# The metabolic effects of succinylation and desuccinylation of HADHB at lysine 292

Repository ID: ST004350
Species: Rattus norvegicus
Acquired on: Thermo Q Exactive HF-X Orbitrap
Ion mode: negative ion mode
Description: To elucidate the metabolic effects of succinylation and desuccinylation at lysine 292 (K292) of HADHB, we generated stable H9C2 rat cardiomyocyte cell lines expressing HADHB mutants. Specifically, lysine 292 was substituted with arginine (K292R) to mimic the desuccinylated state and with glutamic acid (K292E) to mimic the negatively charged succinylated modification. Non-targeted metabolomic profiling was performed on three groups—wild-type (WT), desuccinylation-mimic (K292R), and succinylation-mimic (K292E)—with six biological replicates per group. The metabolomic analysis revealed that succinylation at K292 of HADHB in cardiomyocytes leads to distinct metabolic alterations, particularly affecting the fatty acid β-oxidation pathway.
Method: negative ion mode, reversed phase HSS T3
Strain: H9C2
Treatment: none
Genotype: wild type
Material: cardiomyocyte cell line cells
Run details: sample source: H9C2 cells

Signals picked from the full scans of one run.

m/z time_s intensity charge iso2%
154.917 68 2.2e6 - -
481.976 69 6.1e6 - -
111.007 69 5.1e6 - -
166.017 69 4.6e6 - -
97.958 69 4.3e6 - -
114.932 69 4.3e6 - -
482.960 69 3.7e6 - -
292.923 69 3.7e6 - -
189.034 69 3.7e6 - -
146.027 69 3.4e6 - -
174.040 69 3.3e6 - -
308.099 69 3.2e6 - -
115.003 69 2.8e6 - -
136.891 69 2.4e6 - -
350.109 69 2.1e6 - -
192.032 69 1.8e6 - -
265.032 70 6.5e6 - -
216.918 70 6.1e6 - -
257.077 70 5.6e6 - -
218.039 70 5.4e6 - -
279.039 70 5.3e6 - -
243.062 70 4.9e6 - -
134.046 70 4.8e6 - -
129.032 70 4.7e6 - -
545.980 70 4.4e6 - -
147.029 70 4.2e6 - -
122.024 70 4.0e6 - -
208.028 70 4.0e6 - -
448.013 70 3.4e6 - -
137.035 70 3.3e6 - -
260.023 70 3.2e6 - -
218.066 70 3.0e6 - -
254.078 70 2.3e6 - -
300.025 70 6.3e6 - -
118.029 70 4.4e6 - -
154.918 70 3.6e6 - -
196.072 70 3.0e6 - -
160.060 70 2.8e6 - -
102.055 70 2.0e6 - -
238.025 71 5.8e6 - -
206.019 71 4.9e6 - -
383.115 71 3.5e6 - -
297.088 71 2.7e6 - -
288.005 72 2.9e6 - -
334.841 72 2.4e6 - -
357.048 72 2.3e6 - -
154.061 72 2.3e6 - -
138.128 72 1.7e6 - -
345.965 72 1.3e6 - -
292.141 73 5.6e6 - -
136.124 73 3.7e6 - -
187.990 73 3.3e6 - -
190.071 73 3.1e6 - -
96.921 73 2.7e6 - -
295.049 73 2.5e6 - -
276.884 73 2.5e6 - -
252.904 73 2.3e6 - -
272.842 73 2.3e6 - -
280.060 73 2.2e6 - -
216.087 73 2.0e6 - -
321.122 73 1.8e6 - -
162.838 73 5.4e6 - -
332.844 73 4.1e6 - -
166.063 73 3.3e6 - -
131.084 73 3.3e6 - -
328.116 73 2.9e6 - -
235.107 73 2.3e6 - -
150.885 73 2.0e6 - -
392.800 73 1.8e6 - -
152.883 73 1.8e6 - -
269.088 73 1.3e6 - -
190.042 74 2.6e6 - -
290.207 74 2.3e6 - -
390.803 74 1.8e6 - -
75.008 74 1.5e6 - -
318.876 74 1.4e6 - -
242.100 75 4.6e6 - -
396.842 75 1.9e6 - -
202.108 75 1.9e6 - -
195.033 75 1.2e6 - -
117.013 75 1.1e6 - -
148.979 76 2.1e6 - -
115.058 76 1.2e6 - -
201.037 76 5.2e6 - -
96.976 76 4.4e6 - -
171.027 76 4.2e6 - -
89.018 76 3.4e6 - -
197.048 76 1.2e6 - -
567.967 76 1.1e6 - -
146.982 77 5.9e6 - -
305.068 77 5.8e6 2 -
289.009 77 5.2e6 2 -
208.982 77 3.7e6 - -
633.129 77 2.7e6 - -
448.006 77 2.1e6 - -
662.101 77 2.1e6 - -
96.978 77 1.9e6 - -
483.981 77 1.1e6 - -
80.962 77 8.8e5 - -
579.024 78 2.5e6 - -
613.145 78 2.4e6 - -
140.011 78 1.3e6 - -
576.906 78 8.8e5 - -
151.025 79 6.0e6 - -
300.026 79 3.3e6 - -
278.043 79 2.6e6 - -
390.116 79 1.2e6 - -
147.048 79 7.4e5 - -
140.070 79 2.2e6 - -
352.064 79 1.8e6 - -
243.063 79 1.5e6 - -
274.839 79 7.7e5 - -
210.841 79 6.4e5 - -
250.047 80 6.1e6 - -
283.163 80 4.3e6 - -
130.050 80 3.1e6 - -
130.097 80 2.5e6 - -
321.123 80 2.0e6 - -
643.114 80 1.4e6 - -
247.039 80 1.3e6 - -
310.150 80 1.2e6 - -
308.005 80 1.1e6 - -
158.081 80 9.3e5 - -
146.081 80 8.8e5 - -
96.986 80 8.2e5 - -
173.008 80 7.2e5 - -
174.977 81 1.1e6 - -
226.005 82 5.2e6 - -
305.053 82 2.6e6 - -
137.035 82 1.8e6 - -
174.022 82 1.5e6 - -
133.049 82 1.0e6 - -
110.023 82 8.3e5 - -
256.876 82 7.8e5 - -
214.996 82 5.9e5 - -
219.076 82 5.7e6 1 -
224.108 82 3.9e6 - -
125.035 82 3.9e6 - -
144.065 82 3.0e6 - -
219.133 82 2.1e6 - -
96.008 82 1.2e6 - -
197.086 82 6.5e5 - -
118.029 82 6.4e5 - -
195.053 82 6.3e5 - -
121.039 82 6.0e5 - -
109.029 82 5.9e5 - -
195.089 83 2.1e6 - -
257.090 83 1.5e6 - -
157.076 83 1.2e6 - -
332.050 83 1.0e6 - -
231.981 83 1.0e6 - -
170.901 83 7.3e5 - -
116.066 83 7.3e5 - -
236.866 83 7.3e5 - -
153.022 83 6.9e5 - -
294.093 84 9.0e5 - -
123.008 84 5.6e5 - -
243.966 84 4.8e5 - -
182.045 85 2.3e6 - -
236.978 85 1.1e6 - -
209.060 85 9.5e5 - -
353.005 85 8.9e5 - -
454.801 85 8.6e5 - -
370.004 85 8.1e5 - -
160.998 85 7.3e5 - -
185.043 85 6.9e5 - -
132.866 85 4.8e5 - -
119.038 85 4.5e5 - -
192.033 85 1.4e6 - -
283.068 85 1.3e6 - -
236.931 85 1.2e6 - -
297.242 85 8.2e5 - -
218.034 86 5.0e5 - -
248.863 86 4.8e5 - -
160.043 87 2.6e6 - -
178.962 87 1.7e6 - -
195.810 87 6.8e5 - -
587.026 87 6.4e5 - -
96.981 87 6.0e5 - -
416.825 87 5.9e5 - -
392.120 87 5.8e5 - -
118.968 88 2.9e6 - -
260.976 88 1.6e6 - -
86.024 88 1.2e6 - -
242.079 88 1.2e6 - -
234.869 88 1.2e6 - -
298.930 88 1.1e6 - -
259.022 88 1.0e6 - -
198.975 88 9.5e5 - -
258.913 88 9.2e5 - -
197.807 88 8.6e5 - -
108.044 88 5.6e5 - -
107.024 88 5.4e5 - -
234.999 88 1.1e6 - -
485.092 88 9.9e5 - -
296.858 88 6.9e5 - -
147.065 89 1.7e6 - -
305.022 89 1.7e6 - -
463.112 89 1.5e6 - -
282.956 89 1.1e6 - -
